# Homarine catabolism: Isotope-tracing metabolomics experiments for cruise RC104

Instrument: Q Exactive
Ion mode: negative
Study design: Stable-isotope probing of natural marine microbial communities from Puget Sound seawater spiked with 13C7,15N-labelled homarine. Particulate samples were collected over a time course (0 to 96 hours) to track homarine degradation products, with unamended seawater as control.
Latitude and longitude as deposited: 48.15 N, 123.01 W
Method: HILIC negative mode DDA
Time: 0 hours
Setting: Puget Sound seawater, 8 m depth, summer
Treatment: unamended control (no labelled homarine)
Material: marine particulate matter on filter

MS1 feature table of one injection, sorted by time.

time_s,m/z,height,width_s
38,61.0164,5.4e4,12
42,289.8906,1.1e4,12
43,157.0104,1.1e4,25
46,163.0615,7.5e4,8
46,148.0505,6.4e4,8
46,122.0347,5.3e4,9
46,171.0667,4.3e4,8
46,212.0173,4.0e4,37
46,159.0665,3.9e4,8
46,211.2784,3.7e4,21
46,175.0615,3.3e4,7
46,135.0664,3.1e4,15
46,212.1233,1.6e4,15
46,161.0823,1.2e4,8
46,222.9140,1.2e4,20
46,212.3613,1.1e4,11
46,187.0616,1.1e4,11
48,61.1149,7.0e4,16
48,61.0167,3.8e4,16
48,149.0458,2.3e4,7
48,273.9166,2.2e4,78
48,90.0084,2.1e4,15
48,158.9553,1.6e4,54
48,165.0771,1.3e4,40
50,164.0817,1.1e4,20
51,125.8978,2.2e4,47
51,178.9330,1.4e4,54
55,61.0164,5.5e4,7
55,84.0271,1.4e4,12
55,61.0027,1.2e4,17
56,211.9115,3.1e4,11
56,98.0346,1.3e4,19
58,61.0164,5.8e4,8
58,204.9123,4.9e4,113
58,135.0346,1.3e4,34
59,310.8772,3.1e4,58
59,76.9867,2.3e4,11
59,173.0459,1.1e4,12
61,212.0186,2.4e4,15
61,113.0343,1.9e4,41
61,104.0241,1.8e4,32
61,157.0104,1.2e4,15
62,211.2788,5.7e4,8
62,61.0364,1.8e4,22
62,95.9843,1.6e4,19
62,145.9695,1.6e4,73
63,186.0775,2.9e4,9
63,312.0108,1.4e4,55
63,119.0238,1.3e4,36
64,166.9563,7.9e4,242
64,236.1243,1.8e4,73
64,379.8807,1.2e4,64
66,202.0726,2.4e4,29
66,90.0084,2.0e4,10
66,161.0458,2.0e4,14
66,160.0505,1.8e4,12
66,133.0395,1.5e4,13
66,160.9532,1.5e4,69
66,96.9342,1.4e4,14
66,108.0383,1.4e4,10
66,216.0882,1.1e4,13
67,246.9293,2.0e4,67
68,474.2849,1.3e4,49
70,334.8957,4.1e4,61
70,244.9052,3.5e4,60
70,212.1239,2.1e4,22
71,107.0431,7.5e4,10
71,136.0504,6.1e4,20
71,131.0350,5.9e4,18
71,134.0347,5.9e4,18
71,150.0661,5.6e4,20
71,68.0128,5.3e4,10
71,133.0507,4.9e4,8
71,76.9867,4.5e4,8
71,95.0237,4.5e4,25
71,147.0664,4.2e4,17
71,96.0553,4.0e4,8
71,157.0509,3.4e4,17
71,108.0190,2.9e4,10
71,121.0394,2.6e4,28
71,116.0241,2.3e4,6
71,84.0190,1.8e4,20
71,95.0601,1.7e4,12
71,135.0551,1.7e4,17
71,146.0348,1.7e4,20
71,74.0234,1.7e4,28
71,152.0454,1.4e4,19
71,140.0454,1.3e4,8
71,212.3615,1.3e4,23
72,212.8742,5.9e4,9
72,212.1306,4.1e4,32
72,61.0256,2.0e4,93
72,107.0367,1.5e4,15
72,184.0620,1.1e4,9
72,103.0264,1.1e4,13
73,211.2789,6.2e4,5
73,440.8597,1.8e4,34
75,61.0045,1.2e4,16
76,350.8696,1.9e4,53
76,268.9240,1.9e4,30
